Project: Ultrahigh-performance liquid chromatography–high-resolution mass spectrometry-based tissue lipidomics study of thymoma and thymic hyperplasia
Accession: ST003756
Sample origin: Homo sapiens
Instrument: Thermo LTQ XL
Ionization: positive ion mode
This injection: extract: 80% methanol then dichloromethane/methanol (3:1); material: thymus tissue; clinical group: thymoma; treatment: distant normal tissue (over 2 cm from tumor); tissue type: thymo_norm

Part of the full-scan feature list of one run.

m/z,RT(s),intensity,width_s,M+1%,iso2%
753.587,487,6.5e3,14,-,-
735.311,487,6.3e3,7,153,-
734.994,487,4.4e3,7,95,-
183.645,488,2.5e4,15,-,-
200.079,488,1.6e4,21,-,-
918.522,488,1.1e4,11,40,-
781.592,488,1.0e4,13,-,-
386.762,488,9.6e3,10,-,-
735.449,488,9.3e3,9,-,-
734.330,488,8.5e3,7,94,-
734.871,488,8.3e3,7,66,-
890.529,488,7.6e3,10,-,-
745.562,488,7.4e3,6,66,-
338.335,488,7.4e3,7,-,-
241.603,488,6.9e3,16,-,-
735.423,488,6.6e3,6,-,-
315.563,488,6.3e3,16,-,-
110.060,488,6.0e3,18,-,-
126.055,488,6.0e3,5,-,-
728.825,488,4.9e3,6,-,-
735.601,489,5.0e4,12,25,-
735.483,489,1.3e4,9,-,-
183.896,489,1.1e4,14,-,-
734.316,489,7.9e3,7,94,-
754.043,489,7.8e3,7,-,-
759.068,489,7.7e3,14,-,-
822.542,489,7.1e3,16,-,-
736.505,489,6.3e3,11,-,-
801.568,489,4.3e3,11,-,-
798.599,490,3.3e4,14,58,-
734.671,490,3.1e4,6,-,-
734.484,490,2.4e4,7,47,-
734.681,490,2.0e4,13,36,-
734.455,490,1.8e4,11,31,-
756.588,490,9.7e3,12,-,-
766.549,490,9.5e3,8,-,-
732.561,490,8.0e3,6,-,-
735.434,490,7.3e3,6,-,-
836.542,490,7.2e3,7,-,-
816.564,490,7.1e3,16,-,-
